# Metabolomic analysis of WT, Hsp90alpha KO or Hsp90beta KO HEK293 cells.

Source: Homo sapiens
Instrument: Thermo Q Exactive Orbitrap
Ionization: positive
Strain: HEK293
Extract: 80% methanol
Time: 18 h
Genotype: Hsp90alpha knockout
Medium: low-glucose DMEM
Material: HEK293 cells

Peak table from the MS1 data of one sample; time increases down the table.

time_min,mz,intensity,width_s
11.69,72.081,8.3e4,367
11.69,209.103,6.2e4,14
11.69,186.107,5.7e4,20
11.69,647.083,5.7e4,7
11.69,457.143,5.0e4,8
11.69,169.133,4.3e4,358
11.69,170.081,4.2e4,17
11.69,168.096,4.2e4,22
11.69,156.102,4.2e4,7
11.71,475.160,1.7e5,12
11.71,234.076,6.5e4,17
11.71,287.076,5.6e4,10
11.71,274.091,5.4e4,11
11.71,333.176,3.9e4,6
11.71,289.161,3.1e4,10
11.73,290.145,3.4e5,12
11.73,498.145,1.3e5,13
11.73,492.125,1.0e5,16
11.73,219.134,6.3e4,17
11.73,280.112,5.8e4,13
11.73,151.086,5.1e4,25
11.73,228.027,4.4e4,11
11.73,191.164,4.3e4,24
11.73,142.050,4.2e4,23
11.75,315.129,3.3e5,13
11.75,105.042,1.9e5,33
11.75,301.170,1.4e5,35
11.75,540.125,8.3e4,7
11.75,297.119,8.0e4,12
11.75,464.235,5.6e4,10
11.75,111.092,4.9e4,30
11.75,160.097,3.7e4,13
11.75,150.055,3.1e4,19
11.77,338.115,2.2e5,10
11.77,277.139,1.7e5,12
11.77,546.113,9.5e4,7
11.77,314.126,5.3e4,11
11.77,825.185,4.1e4,5
11.77,155.118,4.1e4,22
11.77,204.123,4.1e4,14
11.77,331.002,4.0e4,13
11.77,261.155,3.9e4,6
11.77,161.092,3.6e4,12
11.77,154.061,3.1e4,18
11.77,250.024,2.9e4,8
11.77,191.128,2.8e4,16
11.79,332.095,1.8e5,8
11.79,261.051,1.5e5,10
11.79,295.150,1.4e5,32
11.79,530.155,1.1e5,11
11.79,258.109,1.1e5,19
11.79,390.198,7.5e4,13
11.79,267.038,6.8e4,7
11.79,152.037,6.7e4,13
11.79,461.136,6.3e4,7
11.79,140.002,6.0e4,19
11.79,158.081,5.9e4,35
11.79,516.162,5.6e4,8
11.79,186.034,5.1e4,31
11.79,140.107,4.7e4,10
11.79,284.085,4.0e4,7
11.79,510.142,4.0e4,8
11.79,138.066,3.9e4,21
11.79,102.131,3.0e4,12
11.79,390.348,2.8e4,16
11.81,262.139,2.2e5,12
11.81,406.140,2.0e5,11
11.81,260.053,1.7e5,12
11.81,428.122,1.0e5,8
11.81,364.093,4.6e4,5
11.81,227.060,4.4e4,13
11.81,298.100,4.1e4,5
11.81,185.165,3.9e4,23
11.81,403.030,3.5e4,8
11.81,162.112,3.2e4,11
11.81,135.101,2.8e4,23
11.83,142.026,1.9e5,16
11.83,261.030,1.6e5,11
11.83,467.124,9.1e4,6
11.83,182.032,4.0e4,18
11.83,94.065,2.8e4,6
11.85,276.155,2.6e5,22
11.85,235.092,1.9e5,20
11.85,175.054,8.7e4,11
11.85,434.161,7.9e4,11
11.85,420.056,7.1e4,12
11.85,322.016,6.6e4,14
11.85,535.081,4.9e4,6
11.85,259.092,4.8e4,10
11.85,482.120,4.5e4,7
11.85,486.106,4.3e4,6
11.85,541.108,4.3e4,5
11.85,199.169,3.3e4,20
11.85,477.131,3.0e4,7
11.87,456.092,3.2e5,7
11.87,224.073,3.1e5,12
11.87,173.021,2.4e5,12
11.87,88.021,1.3e5,12
11.87,175.119,9.0e4,26
11.87,353.062,4.9e4,13
11.87,158.117,4.8e4,26
11.87,140.011,4.5e4,12
11.87,287.146,4.4e4,7
11.87,735.166,4.2e4,7
11.87,169.079,3.5e4,10
11.87,113.107,3.1e4,19
11.89,372.319,3.1e5,387
11.89,176.031,1.8e5,10
11.89,320.020,1.3e5,18
11.89,450.105,9.8e4,7
11.89,342.188,9.3e4,14
11.89,656.177,7.8e4,4
11.89,513.099,7.1e4,11
11.89,217.107,4.3e4,14
11.89,237.196,3.4e4,17
11.89,536.165,3.2e4,8
11.89,141.102,2.9e4,10
11.91,519.126,3.3e5,18
11.91,242.077,2.7e5,12
11.91,404.236,8.5e4,358
11.91,650.103,7.5e4,7
11.91,756.178,7.0e4,4
11.91,260.114,6.4e4,22
11.91,667.128,5.8e4,6
11.91,278.994,5.2e4,8
11.91,82.048,4.7e4,12
11.91,260.812,2.9e4,5
11.93,309.165,4.1e5,18
11.93,445.060,4.1e5,23
11.93,255.064,1.7e5,13
11.93,195.088,1.0e5,33
11.93,730.162,8.6e4,8
11.93,384.056,5.0e4,8
11.93,120.056,4.3e4,24
11.93,314.182,3.5e4,8
11.95,856.180,3.9e5,6
11.95,656.096,2.2e5,15
11.95,84.044,2.1e5,62
11.95,187.071,1.8e5,11
11.95,198.037,1.7e5,12
11.95,750.663,1.5e5,6
11.95,961.699,1.1e5,6
11.95,867.131,1.1e5,14
11.95,130.123,9.3e4,364
11.95,261.119,8.2e4,12
11.95,128.107,8.2e4,30
11.95,115.095,8.0e4,367
11.95,861.657,7.5e4,7
11.95,124.059,7.0e4,15
11.95,756.139,6.8e4,5
11.95,751.164,6.5e4,6
11.95,267.097,4.7e4,18
11.95,687.199,4.6e4,7
11.95,409.072,4.5e4,13
11.95,160.043,4.4e4,20
11.95,511.180,3.9e4,12
11.95,387.066,3.9e4,7
11.95,686.110,3.7e4,12
11.97,220.082,3.1e5,38
11.97,850.666,2.4e5,10
11.97,956.183,1.7e5,8
11.97,639.630,1.1e5,7
11.97,359.096,9.1e4,14
11.97,606.144,7.6e4,12
11.97,297.175,6.4e4,11
11.97,478.158,6.3e4,12
11.97,472.150,6.3e4,14
11.97,126.128,5.9e4,18
11.97,650.620,5.7e4,6
11.97,437.120,4.8e4,7
11.97,681.179,4.2e4,6
11.97,486.088,4.0e4,11
11.99,745.147,3.1e5,7
11.99,212.023,1.3e5,14
11.99,165.006,1.1e5,14
11.99,280.102,8.3e4,24
11.99,740.133,7.9e4,5
11.99,167.045,7.8e4,11
11.99,313.163,6.7e4,11
11.99,171.095,6.5e4,31
11.99,291.155,4.8e4,11
12.01,194.032,4.0e5,24
12.01,950.667,2.2e5,8
12.01,223.091,1.7e5,10
12.01,475.075,1.3e5,18
12.01,951.168,8.9e4,7
12.01,193.143,6.2e4,334
12.01,961.656,6.1e4,7
12.01,420.259,5.6e4,38
12.01,263.106,4.7e4,17
12.01,172.097,4.6e4,344
12.03,257.042,2.6e5,14
12.03,216.014,2.2e5,29
12.03,325.102,2.1e5,13
12.03,739.632,1.8e5,9
12.03,391.284,1.7e5,361
12.03,750.623,1.1e5,9
12.03,271.116,9.6e4,15
12.03,856.139,8.5e4,11
12.03,205.155,8.3e4,14
12.03,265.043,8.3e4,27
12.03,239.031,7.2e4,15
12.03,640.131,6.6e4,6
12.03,70.455,6.3e4,12
12.03,953.647,6.2e4,7
12.03,152.021,6.0e4,14
12.03,246.909,5.9e4,15
12.03,98.000,5.6e4,8
12.03,424.134,5.3e4,5
12.03,387.091,5.3e4,11
12.03,275.051,5.2e4,14
12.03,251.185,4.7e4,181
12.03,282.109,4.6e4,18
12.05,70.456,1.5e5,13
12.05,536.078,1.4e5,13
12.05,845.651,1.2e5,9
12.05,123.979,1.2e5,15
12.05,855.123,9.4e4,13
12.05,133.074,7.7e4,12
12.05,110.154,6.5e4,7
12.05,458.153,6.1e4,11
12.05,450.754,5.7e4,11
12.05,99.379,5.5e4,12
12.05,247.047,4.7e4,11
12.05,105.768,4.7e4,8
12.05,122.784,3.5e4,8
12.07,90.055,4.0e5,70
12.07,184.065,2.1e5,15
12.07,212.059,1.7e5,19
12.07,184.048,1.5e5,14
12.07,328.052,1.3e5,12
12.07,642.082,1.2e5,15
12.07,342.069,9.8e4,11
12.07,541.096,8.2e4,6
12.07,847.628,8.2e4,8
12.07,214.090,7.5e4,17
12.07,213.142,6.3e4,266
12.07,742.111,5.5e4,8
12.07,200.023,4.6e4,13
12.09,423.130,2.8e5,13
12.09,330.059,2.1e5,13
12.09,122.995,1.8e5,14
12.09,263.123,1.6e5,12
12.09,405.068,1.2e5,18
12.09,953.145,9.9e4,8
12.09,416.117,7.1e4,12
12.09,99.377,6.2e4,7
12.09,97.076,5.7e4,332
12.09,128.143,5.2e4,329
12.09,79.352,3.4e4,9
12.09,71.006,3.1e4,6
12.11,241.049,1.1e5,18
12.11,223.091,6.2e4,11
12.11,123.100,6.2e4,336
12.11,184.084,5.8e4,6
12.11,158.096,5.8e4,332
12.11,347.086,4.8e4,14
12.11,747.113,4.7e4,10
12.11,218.138,4.2e4,11
12.11,538.085,3.9e4,9
12.11,169.097,3.7e4,6
12.11,510.027,3.6e4,10
12.13,175.144,1.2e5,13
12.13,212.065,1.1e5,14
12.13,173.128,5.1e4,37
12.13,236.008,4.4e4,12
12.15,262.103,3.1e5,21
12.15,641.078,1.7e5,14
12.15,157.097,4.7e4,340
12.15,168.077,4.5e4,195
12.15,616.157,4.2e4,14
12.15,446.128,3.6e4,7
12.15,473.139,3.5e4,10
12.15,305.172,3.3e4,31
12.15,74.605,3.1e4,12
12.17,247.094,2.2e5,7
12.17,618.164,8.0e4,14
12.17,153.066,5.5e4,149
12.17,565.048,4.6e4,5
12.17,81.540,3.9e4,6
12.17,617.159,2.9e4,8
12.19,302.117,2.8e5,12
12.19,293.097,2.7e5,12
12.19,415.122,2.6e5,7
12.19,296.097,2.3e5,14
12.19,644.088,2.1e5,15
12.19,630.131,1.6e5,14
12.19,484.276,1.3e5,14
12.19,278.087,1.1e5,12
12.19,628.124,1.1e5,13
12.19,824.140,9.9e4,10
12.19,602.183,7.8e4,7
12.19,202.123,5.5e4,322
12.19,596.162,4.0e4,8
12.19,199.180,3.7e4,138
12.19,161.092,3.6e4,30
12.21,158.045,1.9e5,17
12.21,615.153,1.8e5,18
12.21,631.135,1.3e5,14
12.21,284.107,1.2e5,13
12.21,619.125,1.1e5,13
12.21,137.065,1.0e5,38
12.21,230.140,9.1e4,211
12.21,197.165,8.7e4,370
12.21,855.065,8.6e4,8
12.21,131.081,6.7e4,373
12.21,306.075,6.2e4,12
12.21,178.062,5.6e4,11
12.21,114.055,5.0e4,215
12.21,102.131,3.5e4,10
12.21,454.109,3.4e4,6
12.23,611.098,3.2e5,16
12.23,252.064,3.0e5,8
12.23,209.103,2.4e5,12
12.23,310.020,1.4e5,8
12.23,616.045,1.2e5,12
12.23,408.107,1.2e5,18
12.23,127.039,1.0e5,14
12.23,332.001,9.3e4,10
12.23,390.144,9.0e4,12
12.23,526.014,8.0e4,8
12.23,124.039,7.1e4,366
12.23,661.053,6.9e4,5
12.23,709.074,6.7e4,12
12.23,182.081,4.2e4,60
12.23,170.117,3.2e4,322
12.23,455.035,3.0e4,10
12.25,614.108,3.8e5,14
12.25,243.074,3.3e5,13
12.25,335.073,3.2e5,12
12.25,405.009,1.6e5,18
12.25,208.100,8.7e4,11
12.25,830.156,8.0e4,8
12.25,174.086,7.8e4,12
12.25,427.052,5.4e4,22
12.25,98.060,5.0e4,27
12.25,220.474,5.0e4,11
12.25,203.048,3.9e4,8
12.25,164.055,3.6e4,28
12.27,207.097,3.1e5,13
12.27,422.035,2.9e5,18
12.27,373.137,2.4e5,12
12.27,367.117,1.6e5,12
12.27,630.070,1.5e5,16
12.27,450.018,1.4e5,27
12.27,194.103,1.3e5,12
12.27,189.086,1.2e5,12
12.27,245.056,1.0e5,48
12.27,711.081,9.6e4,12
12.27,513.099,8.9e4,7
12.27,712.085,8.3e4,11
12.27,191.093,6.6e4,11
12.27,274.092,6.4e4,13
12.27,220.118,4.4e4,95
12.27,228.232,4.1e4,68
12.27,536.165,3.9e4,34
12.27,635.087,3.8e4,10
12.27,714.091,3.5e4,6
12.27,425.045,3.4e4,12
12.29,126.055,4.2e5,28
12.29,221.077,3.0e5,17
12.29,143.072,2.3e5,12
12.29,233.042,2.1e5,14
12.29,150.086,1.6e5,14
12.29,204.079,1.0e5,10
12.29,135.048,6.1e4,33
12.29,145.078,5.3e4,11
12.29,331.002,4.1e4,46
12.29,127.050,4.0e4,134
12.29,410.026,3.9e4,11
12.29,150.055,3.5e4,321
12.29,156.065,3.0e4,16
12.31,311.964,1.9e5,23
12.31,529.919,1.4e5,24
12.31,499.116,1.0e5,16
12.31,502.126,9.8e4,16
12.31,899.825,6.6e4,15
12.31,347.023,5.3e4,24
12.31,231.026,3.9e4,18
12.31,300.983,3.7e4,18
12.31,354.285,3.2e4,123
12.31,110.071,3.0e4,316
12.31,329.013,2.8e4,12
12.31,322.992,2.8e4,6
12.33,248.087,3.4e5,18
12.33,144.982,2.9e5,43
12.33,507.918,1.9e5,24
12.33,426.991,4.6e4,10
12.33,140.070,4.4e4,32
12.33,233.059,4.0e4,27
12.33,173.056,4.0e4,15
12.33,179.048,3.8e4,55
12.33,352.064,3.7e4,11
12.35,294.937,1.7e5,23
12.35,146.980,1.5e5,43
12.35,213.987,1.1e5,24
12.35,490.891,1.0e5,26
12.35,316.961,5.6e4,37
12.35,236.043,5.5e4,19
12.37,394.127,2.4e5,17
